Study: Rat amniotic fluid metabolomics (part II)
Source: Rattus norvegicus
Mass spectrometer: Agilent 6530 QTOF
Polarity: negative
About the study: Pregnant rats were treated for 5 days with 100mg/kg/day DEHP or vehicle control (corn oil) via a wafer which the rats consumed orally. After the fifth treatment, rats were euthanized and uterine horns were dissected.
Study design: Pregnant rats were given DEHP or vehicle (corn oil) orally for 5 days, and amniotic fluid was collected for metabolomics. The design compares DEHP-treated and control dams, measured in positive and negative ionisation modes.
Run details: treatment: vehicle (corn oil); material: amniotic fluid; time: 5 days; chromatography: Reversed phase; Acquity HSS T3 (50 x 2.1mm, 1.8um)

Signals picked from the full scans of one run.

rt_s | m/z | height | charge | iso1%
1257 | 118.927 | 1.0e3 | - | -
1257 | 586.345 | 1.3e3 | 1 | 41
1257 | 257.821 | 1.1e3 | - | -
1257 | 288.620 | 1.0e3 | - | -
1258 | 225.066 | 1.4e3 | - | -
1258 | 281.864 | 1.0e3 | - | -
1260 | 178.959 | 9.2e2 | - | -
1260 | 376.227 | 1.5e3 | - | -
1260 | 265.853 | 1.2e3 | - | -
1260 | 211.917 | 1.2e3 | - | -
1260 | 221.844 | 1.1e3 | - | -
1260 | 244.972 | 9.1e2 | - | -
1261 | 135.900 | 1.1e3 | - | -
1261 | 136.862 | 1.0e3 | - | -
1262 | 154.990 | 1.0e3 | - | -
1262 | 243.890 | 1.0e3 | - | -
1263 | 279.614 | 1.0e3 | - | -
1263 | 315.253 | 1.1e3 | - | -
1264 | 135.899 | 1.1e3 | - | -
1264 | 232.917 | 1.9e3 | - | -
1264 | 279.867 | 1.7e3 | - | -
1264 | 154.995 | 9.4e2 | - | -
1265 | 368.889 | 1.0e3 | - | -
1265 | 238.932 | 9.5e2 | - | -
1265 | 233.862 | 1.6e3 | - | -
1266 | 250.145 | 3.7e3 | 1 | 18
1266 | 329.852 | 1.0e3 | - | -
1267 | 238.077 | 1.4e3 | - | -
1267 | 281.862 | 1.1e3 | - | -
1268 | 269.212 | 2.6e3 | 1 | 22
1268 | 957.972 | 2.4e3 | - | -
1268 | 956.970 | 1.2e3 | - | -
1268 | 288.621 | 9.3e2 | - | -
1271 | 280.623 | 1.8e3 | - | -
1271 | 315.254 | 3.6e3 | 1 | 24
1271 | 391.282 | 1.2e3 | - | -
1271 | 178.954 | 9.4e2 | - | -
1272 | 285.207 | 1.6e3 | - | -
1272 | 187.874 | 9.2e2 | - | -
1274 | 215.873 | 1.1e3 | - | -
1274 | 271.833 | 1.0e3 | - | -
1274 | 190.927 | 1.5e3 | - | -
1274 | 238.931 | 1.1e3 | - | -
1275 | 215.869 | 1.2e3 | - | -
1275 | 629.353 | 1.0e3 | - | -
1275 | 136.861 | 9.4e2 | - | -
1275 | 102.956 | 3.9e3 | - | -
1276 | 234.911 | 9.1e2 | - | -
1277 | 178.956 | 1.0e3 | - | -
1278 | 257.820 | 1.2e3 | - | -
1278 | 316.947 | 9.4e2 | - | -
1278 | 265.858 | 9.2e2 | - | -
1279 | 502.269 | 1.8e3 | - | -
1279 | 248.961 | 2.1e3 | - | -
1279 | 219.848 | 1.1e3 | - | -
1280 | 288.619 | 9.2e2 | - | -
1282 | 339.215 | 1.3e3 | - | -
1282 | 281.867 | 1.0e3 | - | -
1282 | 372.901 | 1.7e3 | - | -
1282 | 233.863 | 1.7e3 | - | -
1282 | 266.152 | 1.6e3 | - | -
1283 | 536.299 | 1.3e3 | 1 | 32
1285 | 257.212 | 1.1e3 | - | -
1287 | 276.161 | 1.6e3 | - | -
1287 | 246.888 | 1.1e3 | - | -
1287 | 135.897 | 1.1e3 | - | -
1288 | 378.918 | 2.0e3 | - | -
1288 | 201.891 | 1.4e3 | - | -
1288 | 235.859 | 1.2e3 | - | -
1289 | 269.212 | 2.5e3 | - | -
1289 | 132.942 | 2.0e3 | - | -
1289 | 146.929 | 1.7e3 | - | -
1289 | 440.888 | 1.6e3 | - | -
1289 | 508.875 | 1.1e3 | - | -
1289 | 367.243 | 1.0e3 | - | -
1289 | 279.615 | 9.6e2 | - | -
1290 | 243.196 | 1.7e3 | - | -
1290 | 316.947 | 1.0e3 | - | -
1291 | 295.226 | 1.3e3 | - | -
1291 | 218.960 | 1.6e3 | - | -
1291 | 178.953 | 1.0e3 | - | -
1291 | 260.907 | 9.3e2 | - | -
1292 | 368.889 | 1.0e3 | - | -
1293 | 179.055 | 9.9e2 | - | -
1293 | 219.846 | 1.3e3 | - | -
1293 | 294.885 | 1.1e3 | - | -
1293 | 172.868 | 1.0e3 | - | -
1293 | 243.890 | 9.4e2 | - | -
1294 | 642.254 | 2.5e3 | 1 | 32
1294 | 570.258 | 2.1e3 | - | -
1294 | 584.231 | 1.9e3 | 1 | 47
1294 | 648.274 | 1.5e3 | 1 | 34
1294 | 269.839 | 1.5e3 | - | -
1294 | 979.600 | 1.2e3 | 1 | 35
1294 | 710.243 | 1.2e3 | 1 | 37
1294 | 452.277 | 1.1e3 | - | -
1294 | 215.870 | 1.7e3 | - | -
1294 | 598.245 | 1.2e3 | - | -
1294 | 219.849 | 1.1e3 | - | -
1294 | 255.822 | 1.1e3 | - | -
